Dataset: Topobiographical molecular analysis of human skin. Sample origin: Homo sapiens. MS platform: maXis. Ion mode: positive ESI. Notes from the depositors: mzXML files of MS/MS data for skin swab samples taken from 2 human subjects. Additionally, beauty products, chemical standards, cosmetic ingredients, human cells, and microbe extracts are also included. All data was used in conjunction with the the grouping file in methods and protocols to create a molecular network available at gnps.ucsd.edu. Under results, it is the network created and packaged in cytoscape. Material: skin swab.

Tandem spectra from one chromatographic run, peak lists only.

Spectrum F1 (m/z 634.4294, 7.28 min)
- 105.0309,441
- 173.0942,279
- 195.0465,279
- 199.0962,309
- 219.2117,309
- 222.1445,309
- 266.1600,323
- 268.1618,294
- 291.2223,353
- 321.1102,279
- 331.1668,338
- 335.2307,309
- 337.1062,514
- 353.2345,294
- 365.1331,397
- 366.1523,294
- 374.3427,309
- 391.2116,323
- 400.0180,294
- 427.3377,294
- 435.2155,279
- 439.2647,382
- 439.3564,294
- 473.3794,338
- 479.3459,294
- 554.1113,294
- 556.4397,309
- 591.3038,323
- 615.4819,309
- 620.0925,294
- 625.7045,279
- 626.3776,279
- 630.5047,412
- 631.5082,999
- 632.4116,323
- 632.5124,426

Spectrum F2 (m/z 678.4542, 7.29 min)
- 117.0929,20
- 155.0975,20
- 163.0752,20
- 211.0875,20
- 244.9402,20
- 337.1026,580
- 338.1064,70
- 365.1343,999
- 366.1383,243
- 367.1392,26
- 512.2828,22
- 525.3154,22

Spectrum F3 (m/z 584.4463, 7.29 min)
- 115.0793,31
- 117.0897,53
- 133.0830,153
- 141.1574,61
- 167.0327,29
- 167.1046,36
- 177.1116,165
- 178.1105,40
- 221.1337,89
- 239.1456,30
- 241.1434,32
- 258.1576,30
- 261.1110,30
- 265.1649,31
- 283.1723,49
- 285.2743,184
- 286.2764,48
- 309.1831,45
- 313.2708,32
- 329.2999,106
- 330.3087,38
- 332.6917,34
- 353.1971,30
- 371.2231,236
- 372.2229,49
- 417.3602,30
- 435.3731,29
- 523.4264,71
- 557.6785,30
- 562.8834,34
- 567.4435,999
- 568.4460,344
- 569.4578,53
- 574.4611,30
- 581.3641,123
- 582.3724,99

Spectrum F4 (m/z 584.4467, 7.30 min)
- 133.0847,103
- 177.1104,127
- 178.1095,29
- 197.2232,22
- 221.1364,103
- 241.2486,31
- 265.1627,50
- 283.1749,20
- 285.2769,90
- 286.2803,34
- 329.2995,91
- 353.2136,64
- 371.2245,179
- 372.2294,29
- 435.3651,23
- 479.3924,39
- 523.4116,33
- 567.4441,999
- 568.4473,430
- 569.4491,63
- 581.3687,30
- 582.3619,29

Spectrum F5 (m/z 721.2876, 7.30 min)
- 101.0593,123
- 105.0320,768
- 106.0345,202
- 111.0411,180
- 123.0413,195
- 124.0475,79
- 135.0841,83
- 144.0959,79
- 177.0882,999
- 178.0915,375
- 179.0971,97
- 183.0943,90
- 190.1217,94
- 197.9673,90
- 201.1127,184
- 218.1093,87
- 233.0829,83
- 295.1816,94
- 345.1273,119
- 377.1901,274
- 377.9132,90
- 378.1977,281
- 379.2013,206
- 379.9799,87
- 381.1075,123
- 492.1935,83
- 539.3842,83
- 545.2252,90
- 565.8023,87
- 599.2778,137
- 601.2806,90
- 601.3196,119
- 685.1553,108
- 695.9229,94
- 718.3849,119
- 719.5035,137

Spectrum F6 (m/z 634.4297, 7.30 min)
- 93.0731,406
- 121.0630,440
- 123.0751,322
- 131.0797,356
- 179.1068,339
- 181.1427,440
- 207.1373,339
- 208.1342,339
- 236.1311,390
- 237.1833,322
- 261.1113,322
- 283.2520,474
- 292.0746,339
- 321.2456,356
- 327.1881,339
- 331.2066,508
- 333.2069,356
- 337.1013,999
- 338.1081,440
- 351.1861,322
- 360.2340,474
- 366.1371,339
- 381.0853,356
- 394.2494,322
- 427.3419,339
- 437.3168,322
- 471.3486,406
- 479.4026,372
- 570.1995,356
- 590.4243,356
- 614.4811,508
- 616.4639,356
- 624.9290,440
- 631.4612,356
- 631.7440,390
- 632.4297,440

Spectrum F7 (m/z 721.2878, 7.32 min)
- 105.0325,677
- 106.0364,85
- 123.0411,124
- 177.0889,999
- 178.0922,230
- 179.0957,89
- 183.0994,82
- 255.1555,78
- 345.1325,126
- 377.1956,130
- 378.1966,256
- 381.1077,104
- 399.1777,122
- 578.3012,119
- 579.3104,80
- 717.3636,113
- 718.3763,111
- 719.3702,102

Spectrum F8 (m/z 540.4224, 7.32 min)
- 133.0835,129
- 177.1106,106
- 197.2243,24
- 221.1360,104
- 239.1456,27
- 241.2485,40
- 265.1598,27
- 283.1727,59
- 285.2776,126
- 327.1991,227
- 328.1998,38
- 329.3021,102
- 330.3045,21
- 391.3458,22
- 479.3921,55
- 523.4184,999
- 524.4213,290
- 525.4225,71

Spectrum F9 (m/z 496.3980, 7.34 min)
- 111.1172,25
- 133.0850,162
- 134.0861,28
- 139.1465,24
- 177.1093,128
- 197.2263,36
- 209.1509,22
- 221.1356,27
- 239.1467,40
- 241.2500,20
- 265.1625,54
- 283.1734,315
- 284.1750,37
- 285.2754,89
- 286.2754,52
- 329.3039,37
- 391.3359,25
- 479.3919,999
- 480.3942,280
- 481.4018,72

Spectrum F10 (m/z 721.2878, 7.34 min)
- 101.0573,161
- 102.0671,168
- 105.0313,730
- 106.0338,168
- 108.0826,153
- 111.0418,379
- 112.0476,161
- 123.0408,182
- 175.1248,190
- 177.0886,999
- 178.0949,460
- 183.1014,161
- 199.1187,190
- 204.9712,168
- 211.1626,146
- 241.0693,146
- 271.1917,153
- 273.1597,153
- 283.2703,153
- 293.1700,153
- 296.1867,161
- 301.0723,168
- 318.2380,190
- 322.1942,161
- 335.1696,182
- 357.1840,168
- 365.1350,540
- 377.1982,161
- 381.1237,161
- 391.1999,328
- 506.2394,161
- 552.2363,197
- 597.3529,153
- 675.4272,161
- 686.4675,168
- 717.4329,161

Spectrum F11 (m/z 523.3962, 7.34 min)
- 105.0296,102
- 107.0866,97
- 109.0667,106
- 111.1172,97
- 112.0097,106
- 127.1468,93
- 128.1531,119
- 133.0830,449
- 159.1146,106
- 177.1106,322
- 197.2224,203
- 211.1340,93
- 221.1344,102
- 227.1836,93
- 242.2641,89
- 245.2266,102
- 265.1652,127
- 285.2111,97
- 285.2789,89
- 289.2004,93
- 309.1848,207
- 327.2013,254
- 328.1998,110
- 329.2979,161
- 337.0928,89
- 343.1809,85
- 353.2757,85
- 382.3011,89
- 393.2946,89
- 394.8378,97
- 436.3445,93
- 461.3921,89
- 465.2221,85
- 474.3836,93
- 479.3842,178
- 521.2131,999

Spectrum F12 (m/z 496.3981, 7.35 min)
- 133.0846,159
- 177.1103,99
- 178.1121,21
- 221.1348,43
- 241.2502,37
- 265.1643,46
- 283.1726,216
- 284.1764,25
- 285.2757,92
- 286.2822,26
- 329.3028,52
- 391.3430,31
- 435.3670,23
- 479.3926,999
- 480.3945,291
- 481.3980,46

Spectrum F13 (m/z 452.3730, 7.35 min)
- 123.0773,21
- 127.1467,24
- 133.0839,163
- 141.1140,20
- 151.0914,28
- 177.1100,77
- 195.1227,27
- 221.1370,33
- 239.1458,234
- 240.1478,52
- 241.2484,43
- 285.2743,94
- 329.2980,26
- 391.3322,24
- 395.3636,29
- 413.3777,43
- 435.3651,999
- 436.3698,364
- 437.3737,77

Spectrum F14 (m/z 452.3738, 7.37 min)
- 133.0836,199
- 177.1112,74
- 197.2240,47
- 239.1470,323
- 240.1494,29
- 241.2484,22
- 285.2765,62
- 329.3018,39
- 435.3663,999
- 436.3682,255
- 437.3702,35

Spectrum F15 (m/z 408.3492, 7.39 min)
- 107.0694,25
- 125.1311,29
- 133.0841,238
- 134.0893,28
- 135.0925,24
- 141.1608,28
- 151.0926,59
- 177.1102,92
- 195.1206,418
- 196.1238,65
- 197.2248,39
- 241.2520,25
- 251.0411,59
- 276.0392,25
- 285.2777,66
- 286.2796,21
- 347.3153,27
- 365.1298,20
- 391.3393,999
- 392.3410,331
- 393.3440,41
- 394.3486,26

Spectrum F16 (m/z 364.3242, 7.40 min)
- 89.0569,56
- 97.1004,42
- 105.0313,45
- 107.0684,49
- 111.1162,40
- 113.1310,35
- 125.1301,38
- 133.0831,313
- 134.0832,53
- 137.1299,40
- 141.1636,40
- 142.1670,45
- 151.0946,999
- 152.0993,76
- 153.0975,45
- 155.1025,36
- 163.0724,36
- 164.0782,42
- 165.0805,44
- 179.0084,36
- 197.2251,38
- 241.2546,60
- 243.0975,133
- 244.0935,65
- 259.2578,42
- 276.8689,38
- 285.2756,104
- 286.2732,38
- 302.8446,45
- 307.3034,35
- 307.9311,36
- 325.2456,35
- 336.8752,38
- 347.3137,740
- 348.3168,293
- 362.3428,38

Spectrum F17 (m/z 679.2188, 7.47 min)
- 337.1028,592
- 338.1048,140
- 365.1337,999
- 366.1356,230
- 367.1437,59
- 615.3488,20

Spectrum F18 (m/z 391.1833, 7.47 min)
- 142.0769,66
- 149.0291,66
- 152.0605,63
- 153.0687,84
- 175.0090,70
- 179.0616,122
- 195.1221,94
- 217.1121,77
- 233.0305,73
- 245.1114,66
- 251.0430,999
- 252.0483,268
- 253.0515,52
- 292.1255,77
- 336.2077,70
- 363.1871,73
- 368.3354,66
- 389.2638,52

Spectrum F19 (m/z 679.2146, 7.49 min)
- 133.0881,33
- 337.1023,468
- 338.1045,65
- 365.1341,999
- 366.1357,223
- 367.1389,40
- 677.4242,30

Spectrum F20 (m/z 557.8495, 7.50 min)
- 105.0696,107
- 111.0711,126
- 113.1044,88
- 133.0849,95
- 135.0888,84
- 177.1168,103
- 219.1087,107
- 234.0765,133
- 261.1106,164
- 265.1652,84
- 272.1223,92
- 302.1426,92
- 305.1636,92
- 309.2770,820
- 310.2786,118
- 320.1846,88
- 325.9486,95
- 337.1051,92
- 354.7271,111
- 367.2183,92
- 379.7164,95
- 415.3602,92
- 459.0675,88
- 527.8110,88
- 546.8928,175
- 547.3867,191
- 547.8854,107
- 549.3641,297
- 549.8637,137
- 550.3585,92
- 554.4999,84
- 555.3971,873
- 555.8967,999
- 556.3245,111

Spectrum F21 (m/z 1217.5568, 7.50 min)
- 111.0376,396
- 126.1020,415
- 165.0882,358
- 177.0921,735
- 179.0935,358
- 183.1013,358
- 247.1451,415
- 253.1478,358
- 289.1496,415
- 337.1051,396
- 341.1177,358
- 391.2234,358
- 401.2128,622
- 402.2041,415
- 437.3417,358
- 441.2038,396
- 473.2670,415
- 485.1878,396
- 523.2714,415
- 529.2004,358
- 559.2999,565
- 566.8100,434
- 599.2786,358
- 613.7667,471
- 639.4204,358
- 732.1792,415
- 781.4361,377
- 789.2922,434
- 799.3755,509
- 841.4044,547
- 842.4141,603
- 896.2878,434
- 945.4735,659
- 946.4505,396
- 969.9417,377
- 1213.6720,999

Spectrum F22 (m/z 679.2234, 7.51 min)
- 146.0956,25
- 168.1085,24
- 222.2334,22
- 265.1717,20
- 289.0212,23
- 335.1732,31
- 337.1023,478
- 338.1056,80
- 339.1048,25
- 365.1336,999
- 366.1366,268
- 367.1392,54
- 445.1219,22
- 457.3450,31
- 491.3779,21
- 665.7275,20
- 677.4296,41

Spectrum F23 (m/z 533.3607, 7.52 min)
- 99.0409,74
- 107.0849,85
- 127.1467,77
- 133.0829,151
- 141.1091,243
- 142.1148,118
- 145.0833,96
- 221.1352,111
- 223.0759,88
- 232.1187,81
- 233.1193,70
- 234.1160,92
- 241.9437,70
- 275.1479,70
- 291.7111,74
- 309.2752,999
- 310.2762,229
- 320.1810,70
- 335.2933,107
- 338.1060,74
- 432.4286,88
- 452.3893,402
- 453.4068,118
- 457.3529,144
- 471.8408,77
- 512.3729,81
- 520.3331,77
- 524.8654,476
- 525.3759,328
- 525.8737,103
- 526.3677,85
- 527.3473,170
- 527.8549,166
- 530.4224,85
- 531.3398,184

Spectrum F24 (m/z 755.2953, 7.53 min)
- 94.0655,57
- 118.0954,52
- 146.0908,52
- 146.9090,49
- 161.1095,62
- 164.0807,57
- 168.1085,57
- 175.1447,54
- 177.1079,89
- 187.1454,62
- 215.1509,57
- 220.1311,54
- 221.1352,52
- 233.1709,62
- 243.1513,52
- 283.2640,150
- 306.7494,54
- 317.6992,54
- 321.2527,64
- 327.2061,59
- 357.8719,54
- 361.2385,49
- 365.1330,999
- 366.1378,199
- 368.1462,54
- 381.2366,59
- 395.3594,57
- 400.2448,54
- 423.7737,64
- 429.2964,76
- 467.2397,59
- 494.7950,54
- 502.0075,62
- 559.2526,54
- 647.3277,52
- 741.5252,54

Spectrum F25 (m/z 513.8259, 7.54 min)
- 93.0635,88
- 111.1151,76
- 121.0975,79
- 133.0836,125
- 177.0874,320
- 195.1076,73
- 204.8345,79
- 211.1430,76
- 220.1340,73
- 240.1749,82
- 243.1388,76
- 247.2325,70
- 265.1619,73
- 309.2742,999
- 310.2760,311
- 311.2848,76
- 331.2355,79
- 337.1015,76
- 377.1949,73
- 393.1999,73
- 481.3381,116
- 487.3008,73
- 491.3697,79
- 502.8548,466
- 503.3636,353
- 503.8546,104
- 504.3573,73
- 505.3321,463
- 505.5059,79
- 505.8371,204
- 506.3337,97
- 511.3675,466
- 511.8693,228

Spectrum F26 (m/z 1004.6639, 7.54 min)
- 78.8864,112
- 105.0309,122
- 121.1024,183
- 133.0832,102
- 151.1465,107
- 173.0890,107
- 197.0787,97
- 221.1351,107
- 237.0424,117
- 244.1350,97
- 270.1383,102
- 275.1808,112
- 285.0566,107
- 291.2223,107
- 292.2070,97
- 301.9594,138
- 303.1490,117
- 307.0489,102
- 308.9854,112
- 309.2762,999
- 310.2782,275
- 310.9596,97
- 311.2795,112
- 322.1905,127
- 353.2927,97
- 365.1258,112
- 388.9066,112
- 437.2543,112
- 489.4273,132
- 490.3338,102
- 568.0886,102
- 662.4996,117
- 787.4889,107
- 906.7701,107
- 987.6869,143
- 1002.7213,107

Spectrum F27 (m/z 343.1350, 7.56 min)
- 97.0651,34
- 99.0428,31
- 101.0593,35
- 105.0316,339
- 106.0343,41
- 111.1151,31
- 115.0538,28
- 150.0584,29
- 151.1124,32
- 163.0732,999
- 164.0756,214
- 177.0480,34
- 192.1420,31
- 221.1204,32
- 227.0278,28
- 234.0948,32
- 263.0779,31
- 286.0612,35
- 294.2737,32
- 309.1987,32
- 338.2121,35

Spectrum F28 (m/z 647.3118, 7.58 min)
- 93.0693,74
- 124.9526,68
- 131.0797,71
- 149.0518,71
- 175.1274,74
- 195.1021,78
- 196.0669,62
- 227.1237,59
- 235.2064,68
- 243.1141,74
- 261.1145,62
- 265.0986,59
- 274.1628,65
- 275.1546,65
- 283.1097,81
- 287.1435,112
- 303.1837,68
- 307.1500,59
- 309.1657,62
- 337.1024,999
- 338.1068,168
- 348.2563,68
- 356.1927,62
- 399.2311,65
- 419.1249,59
- 480.7923,74
- 481.3417,78
- 483.3634,109
- 527.3925,285
- 528.3864,121
- 540.1602,78
- 567.4730,78
- 631.4419,62
- 637.3609,62
- 644.8666,74
- 645.4373,62

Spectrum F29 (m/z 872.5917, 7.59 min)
- 95.0825,39
- 97.1113,37
- 107.0886,53
- 133.0826,37
- 137.1159,39
- 156.0895,43
- 158.9917,43
- 188.0794,39
- 239.0701,44
- 239.1777,37
- 265.2526,48
- 267.1697,39
- 282.2072,39
- 297.2072,37
- 309.2764,999
- 310.2098,37
- 310.2793,271
- 311.2828,76
- 389.3145,39
- 393.9454,53
- 437.3874,43
- 441.3477,53
- 485.3892,83
- 531.3201,44
- 576.3257,43
- 661.4970,41
- 661.5993,41
- 728.4182,39
- 767.5374,43
- 855.6066,165
- 856.6083,101
- 868.6304,41
- 869.4861,46
- 869.5471,60
- 869.6068,48
- 870.5751,53

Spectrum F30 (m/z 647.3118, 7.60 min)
- 121.0695,59
- 128.0608,66
- 149.0348,57
- 149.0623,52
- 161.1297,59
- 193.0441,64
- 193.1602,54
- 229.0814,52
- 239.0793,54
- 239.1100,54
- 257.0111,66
- 261.0965,54
- 268.0544,57
- 289.1800,52
- 291.2359,52
- 321.1957,57
- 336.2113,89
- 337.0539,52
- 337.1033,999
- 338.1089,74
- 363.1946,52
- 365.1342,59
- 372.1149,54
- 396.8234,52
- 429.2180,57
- 435.2818,52
- 439.3438,54
- 451.3262,57
- 471.2751,62
- 523.3487,71
- 527.3041,113
- 527.3821,170
- 528.3963,113
- 567.3898,96
- 644.3971,52
- 645.3230,54

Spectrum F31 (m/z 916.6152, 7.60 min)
- 95.0825,186
- 146.0884,119
- 147.9905,114
- 229.9171,165
- 247.9284,250
- 248.9139,119
- 250.9097,195
- 254.9687,135
- 299.9154,152
- 309.2773,288
- 310.2787,127
- 318.9193,135
- 319.9297,114
- 321.9247,474
- 329.9818,114
- 341.9359,351
- 343.9325,169
- 403.9523,135
- 411.9998,169
- 413.9308,364
- 431.9480,186
- 433.9393,406
- 453.9446,360
- 454.9362,254
- 474.9370,131
- 543.9529,212
- 545.9624,131
- 549.6555,144
- 565.9589,411
- 566.9500,127
- 655.9709,135
- 657.9614,212
- 675.9761,135
- 677.9766,808
- 789.9908,999
- 899.6222,114

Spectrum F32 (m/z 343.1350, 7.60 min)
- 104.9841,29
- 105.0324,340
- 106.0337,43
- 115.0729,25
- 149.0955,26
- 163.0729,999
- 164.0807,117
- 178.1634,33
- 183.1686,26
- 206.0428,26
- 229.0965,25
- 229.1988,33
- 234.2286,29
- 291.1986,30
- 293.2105,33
- 325.3207,25
- 340.2957,29
- 341.2793,33

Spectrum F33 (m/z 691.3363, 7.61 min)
- 108.0784,80
- 133.0789,77
- 142.9396,150
- 166.1268,80
- 193.0386,70
- 195.0548,70
- 197.1261,73
- 207.1315,73
- 212.1286,84
- 221.1262,84
- 232.2094,77
- 239.0813,115
- 244.1505,84
- 265.0956,97
- 309.1272,73
- 318.0393,73
- 320.1880,104
- 322.1976,77
- 329.2050,104
- 337.1111,132
- 365.1418,129
- 366.2130,80
- 375.1855,80
- 381.1084,87
- 395.2784,87
- 571.4114,999
- 572.4158,296
- 588.3969,77
- 590.4362,122
- 591.4290,111
- 611.3996,80
- 611.4701,77
- 640.2550,73
- 675.3831,115
- 676.3954,171
- 689.5386,101

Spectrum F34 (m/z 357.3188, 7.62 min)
- 91.0549,35
- 105.0325,429
- 106.0357,35
- 107.0891,41
- 111.1155,46
- 115.0702,77
- 121.0983,52
- 135.1153,61
- 139.1100,72
- 143.1064,47
- 149.1316,99
- 153.1236,54
- 163.0735,999
- 163.1496,69
- 165.1629,47
- 167.1434,88
- 171.1357,78
- 177.1629,94
- 182.1984,37
- 191.1774,46
- 195.1731,75
- 199.1705,84
- 205.1938,61
- 209.1870,69
- 213.1826,59
- 219.2064,86
- 220.2176,58
- 237.2188,51
- 241.2129,47
- 251.2374,69
- 261.2569,55
- 269.2404,35
- 303.3014,204
- 321.3137,265
- 322.3141,46
- 355.2749,103

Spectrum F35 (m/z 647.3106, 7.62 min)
- 111.1172,52
- 124.0829,57
- 133.0858,62
- 133.9680,55
- 141.1139,57
- 155.1247,65
- 159.9834,67
- 163.1498,55
- 175.1286,57
- 221.1676,52
- 239.0952,75
- 242.0580,62
- 242.1663,55
- 257.3117,52
- 265.0984,82
- 271.1817,55
- 279.2125,62
- 294.1337,55
- 295.1858,135
- 328.1801,52
- 334.2019,55
- 337.1035,999
- 355.0453,62
- 365.1371,77
- 468.3404,55
- 489.2821,62
- 527.4004,125
- 539.0007,72
- 566.4028,57
- 581.8419,60
- 608.4259,65
- 615.4275,60
- 625.4290,145
- 629.4248,55
- 644.5119,60
- 645.5128,65

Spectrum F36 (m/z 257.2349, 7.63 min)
- 95.0844,218
- 96.0873,198
- 103.0733,999
- 107.0866,247
- 109.0967,208
- 111.1151,198
- 117.0875,218
- 125.0930,989
- 125.1326,227
- 131.1032,267
- 132.1037,208
- 135.1128,594
- 139.1099,396
- 145.1207,416
- 149.1336,425
- 150.1411,198
- 153.1225,287
- 159.1362,435
- 163.0732,267
- 173.1464,752
- 181.1529,267
- 191.1757,218
- 195.1761,267
- 201.1799,514
- 201.9537,218
- 205.1720,247
- 207.1372,227
- 213.2216,198
- 215.2003,277
- 219.2094,613
- 220.2254,227
- 221.1528,208
- 237.1556,208
- 237.2566,277
- 238.2284,198
- 242.1291,208

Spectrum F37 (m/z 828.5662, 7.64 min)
- 109.0977,231
- 114.0621,137
- 133.0851,156
- 173.1501,356
- 175.1352,150
- 177.1104,287
- 183.1254,144
- 221.1351,318
- 227.1415,144
- 233.1252,156
- 233.2042,137
- 263.1455,137
- 267.1663,175
- 289.2509,137
- 299.7350,162
- 309.2780,999
- 310.2817,281
- 311.2821,156
- 317.7025,144
- 339.9069,144
- 363.2097,150
- 380.3170,150
- 441.3128,156
- 469.9034,156
- 499.2625,150
- 557.3450,187
- 565.3575,150
- 569.5299,156
- 648.4103,156
- 668.5773,144
- 693.7634,144
- 703.5062,150
- 814.4625,144
- 825.8043,150
- 825.9615,150
- 826.5795,162

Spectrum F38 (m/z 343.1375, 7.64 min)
- 105.0315,432
- 106.0352,89
- 136.1282,23
- 163.0735,999
- 164.0749,164
- 165.1238,23
- 173.1229,31
- 198.1854,26
- 293.2104,32
- 311.2234,28
- 325.8766,26
- 327.0809,21
- 335.2078,30
- 341.1102,28
- 341.1506,28
- 341.2534,26

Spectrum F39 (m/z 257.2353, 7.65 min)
- 78.8970,224
- 95.0866,347
- 103.0743,632
- 104.0774,214
- 107.0824,234
- 109.0998,398
- 111.0838,234
- 111.1171,245
- 115.0738,255
- 117.0894,591
- 121.1014,245
- 123.1173,285
- 125.0951,377
- 131.1041,387
- 135.1145,999
- 136.1027,234
- 139.1082,612
- 140.1143,224
- 145.1177,438
- 149.1311,469
- 151.1514,224
- 153.1238,520
- 156.1068,255
- 163.1422,387
- 164.0783,245
- 167.1405,754
- 173.1523,469
- 181.1555,224
- 187.1676,418
- 201.1867,255
- 202.1882,418
- 215.1972,540
- 219.2054,428
- 220.2165,255
- 221.1617,234
- 237.2228,469

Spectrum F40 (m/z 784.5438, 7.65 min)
- 111.1171,86
- 113.0621,86
- 117.0928,83
- 131.0842,83
- 137.0995,105
- 144.0696,98
- 181.1533,79
- 184.0629,79
- 221.0907,83
- 221.1334,83
- 229.0693,90
- 263.0745,79
- 270.2722,94
- 277.0970,79
- 302.2012,86
- 309.2763,999
- 310.2754,214
- 311.2809,116
- 329.8726,105
- 337.0998,98
- 349.8980,105
- 362.2327,105
- 371.2255,86
- 375.2547,90
- 406.8062,90
- 463.3155,94
- 503.2151,83
- 520.2919,83
- 537.4832,86
- 662.4738,83
- 701.4774,83
- 764.5790,90
- 767.5418,289
- 768.5536,116
- 781.4419,154
- 782.4882,94
